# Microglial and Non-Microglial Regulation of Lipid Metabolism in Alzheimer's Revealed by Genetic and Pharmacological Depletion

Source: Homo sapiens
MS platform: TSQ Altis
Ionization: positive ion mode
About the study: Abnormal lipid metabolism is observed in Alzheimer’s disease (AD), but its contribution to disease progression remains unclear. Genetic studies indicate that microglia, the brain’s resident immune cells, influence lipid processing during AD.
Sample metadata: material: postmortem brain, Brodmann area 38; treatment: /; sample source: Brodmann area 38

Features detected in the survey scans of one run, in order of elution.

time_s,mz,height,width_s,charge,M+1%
7,533.7,2.6e5,4,-,-
7,934.0,1.6e5,15,-,-
9,959.2,1.7e5,10,-,-
9,986.6,1.5e5,19,-,-
9,988.1,1.3e5,6,-,-
10,567.7,2.2e5,12,-,-
10,641.0,1.8e5,13,-,-
11,940.1,2.1e5,11,-,-
11,968.3,1.6e5,11,-,-
11,954.0,1.5e5,7,-,-
14,663.0,2.2e5,20,-,-
16,620.6,1.8e5,14,-,-
17,505.7,2.6e5,6,-,-
17,933.2,1.9e5,9,-,-
17,998.1,1.5e5,8,-,-
18,505.3,2.3e5,10,-,-
18,978.8,1.7e5,6,-,-
18,993.7,1.5e5,7,-,-
18,903.2,1.4e5,17,-,-
18,974.1,7.9e4,7,-,-
19,619.9,2.5e5,10,-,-
19,608.8,2.4e5,5,-,-
19,912.9,2.0e5,9,-,-
20,990.4,1.7e5,19,-,-
20,964.8,1.7e5,9,-,-
21,615.0,2.4e5,7,-,-
21,958.2,1.8e5,19,-,-
23,650.7,2.6e5,6,-,-
23,599.5,2.5e5,9,-,-
23,627.8,2.2e5,15,-,-
23,664.3,1.4e5,4,-,-
24,671.2,1.6e5,9,-,-
25,928.2,1.5e5,10,-,-
25,958.9,1.2e5,13,-,-
26,556.0,2.0e5,9,-,-
26,979.2,6.9e4,7,-,-
27,645.9,2.6e5,6,-,-
27,939.2,8.7e4,4,-,-
28,684.8,1.8e5,13,-,-
28,884.0,1.4e5,5,-,-
28,991.1,1.2e5,10,-,-
29,588.9,2.6e5,9,-,-
29,568.0,8.8e4,5,-,-
31,615.1,2.4e5,6,-,-
31,907.9,1.6e5,8,-,-
31,967.7,1.6e5,25,-,-
32,578.0,1.7e5,15,-,-
33,825.1,2.3e5,8,-,-
33,513.6,2.3e5,11,-,-
34,877.2,2.6e5,4,-,-
34,912.9,2.3e5,5,-,-
34,993.4,2.0e5,8,-,-
34,972.2,1.7e5,18,-,-
34,985.8,1.6e5,6,-,-
34,869.0,1.2e5,10,-,-
35,729.0,2.1e5,12,-,-
35,530.0,2.0e5,12,-,-
35,891.0,1.7e5,11,-,-
36,570.7,2.5e5,24,-,-
36,569.0,2.5e5,8,-,-
36,898.0,2.5e5,26,-,-
36,582.1,2.4e5,28,-,-
36,558.0,2.4e5,13,-,-
36,668.0,2.4e5,8,-,-
36,516.9,2.3e5,10,-,-
36,585.3,2.3e5,32,-,-
36,517.8,2.1e5,6,-,-
36,888.2,2.0e5,26,-,-
36,610.0,1.9e5,10,-,-
36,851.9,1.8e5,6,-,-
37,634.0,2.6e5,10,-,-
37,629.0,2.1e5,11,-,-
37,543.4,2.1e5,9,-,-
37,533.9,1.5e5,13,-,-
38,915.3,2.5e5,12,-,-
38,965.6,2.5e5,275,-,-
38,857.1,2.4e5,6,-,-
38,987.0,2.3e5,19,1,88
38,906.9,2.2e5,11,-,-
38,996.6,2.1e5,22,-,-
38,986.2,1.9e5,7,-,-
38,992.3,1.8e5,21,-,-
38,993.8,1.8e5,11,-,-
39,584.6,2.5e5,19,-,-
39,964.0,2.3e5,9,1,73
39,983.9,2.2e5,4,-,-
39,998.3,2.0e5,20,-,-
39,686.9,1.8e5,8,-,-
39,537.6,1.7e5,22,-,-
40,952.0,2.2e5,11,-,-
40,988.7,2.1e5,13,-,-
41,627.0,2.7e5,7,-,-
41,623.1,2.6e5,18,-,-
41,954.9,2.4e5,15,1,82
41,539.9,1.9e5,10,-,-
42,591.9,2.6e5,17,-,-
42,980.4,2.4e5,270,-,-
42,973.6,2.2e5,18,-,-
42,844.1,1.7e5,7,-,-
43,659.1,2.6e5,18,-,-
43,663.0,2.5e5,10,-,-
43,884.7,2.4e5,14,1,79
43,899.3,2.4e5,10,-,-
43,910.9,2.2e5,11,-,-
43,870.2,2.0e5,10,-,-
43,992.8,2.0e5,23,-,-
43,951.0,1.9e5,6,-,-
44,968.0,2.6e5,20,1,82
44,563.1,2.5e5,32,-,-
44,937.7,2.4e5,29,-,-
44,980.9,2.1e5,22,-,-
44,959.0,2.1e5,21,-,-
44,979.9,1.9e5,15,-,-
45,729.0,2.5e5,8,-,-
45,880.9,2.4e5,14,-,-
45,989.9,2.0e5,17,-,-
45,977.4,2.0e5,20,-,-
46,934.5,2.6e5,282,-,-
46,662.1,2.6e5,8,-,-
46,554.0,2.4e5,16,-,-
46,590.2,2.4e5,18,-,-
46,506.9,2.1e5,12,-,-
46,973.1,2.0e5,14,-,-
46,912.2,1.9e5,7,-,-
47,637.8,2.6e5,8,-,-
47,568.1,2.2e5,14,-,-
47,976.0,2.1e5,17,-,-
48,984.0,2.0e5,11,1,90
48,521.8,2.0e5,7,-,-
48,561.6,2.0e5,15,-,-
48,558.2,1.9e5,10,-,-
49,995.8,2.4e5,13,-,-
49,981.6,2.3e5,275,-,-
49,933.1,2.3e5,6,-,-
49,991.1,2.2e5,11,1,94
49,688.0,2.2e5,14,-,-
49,518.4,2.1e5,17,-,-
49,905.0,1.9e5,7,-,-
49,951.4,1.9e5,5,-,-
49,994.4,1.9e5,16,-,-
50,810.9,2.6e5,6,-,-
50,560.3,2.6e5,10,-,-
50,568.4,2.5e5,19,-,-
50,611.4,2.5e5,257,-,-
50,578.9,2.5e5,10,-,-
50,970.1,2.2e5,9,-,-
50,584.2,2.1e5,12,-,-
50,989.5,2.0e5,27,-,-
50,976.4,2.0e5,5,-,-
50,506.0,1.3e5,15,-,-
51,546.7,2.4e5,16,-,-
51,918.4,2.2e5,264,-,-
51,516.8,2.0e5,9,-,-
52,943.0,2.6e5,268,-,-
52,551.6,1.5e5,9,-,-
53,580.3,2.5e5,14,-,-
53,588.1,2.5e5,13,-,-
53,658.7,2.4e5,8,-,-
53,998.9,2.2e5,261,-,-
54,964.4,2.5e5,10,-,-
54,978.7,2.4e5,260,-,-
54,882.2,2.4e5,10,-,-
54,995.5,2.0e5,251,-,-
55,730.1,2.6e5,6,-,-
55,576.8,2.4e5,8,-,-
55,532.7,2.1e5,9,-,-
55,586.1,2.1e5,7,-,-
55,540.7,2.1e5,9,-,-
55,969.6,2.1e5,254,-,-
55,540.2,2.0e5,17,-,-
55,543.9,1.9e5,16,-,-
55,559.7,1.9e5,7,-,-
55,546.2,1.5e5,10,-,-
56,971.5,2.6e5,272,1,91
56,921.5,2.5e5,28,-,-
56,870.9,2.4e5,249,-,-
56,584.7,2.2e5,9,-,-
56,568.9,2.1e5,9,-,-
56,684.9,1.4e5,7,-,-
57,823.9,2.6e5,252,-,-
57,610.0,2.6e5,257,-,-
57,987.1,2.5e5,247,-,-
57,550.0,2.3e5,6,-,-
57,976.9,2.3e5,260,1,86
58,958.6,2.6e5,271,1,97
58,628.5,2.5e5,247,-,-
58,875.8,2.4e5,270,-,-
58,556.3,2.2e5,10,-,-
58,590.1,2.1e5,6,-,-
58,918.8,1.7e5,6,-,-
58,500.3,1.3e5,6,-,-
59,967.0,2.4e5,258,-,-
59,889.1,2.2e5,261,-,-
60,935.6,2.5e5,274,-,-
60,827.3,2.4e5,254,-,-
60,988.1,2.2e5,261,-,-
60,911.0,1.8e5,250,-,-
302,666.0,2.6e5,246,-,-
303,917.8,2.5e5,253,-,-
303,967.5,2.4e5,277,1,97
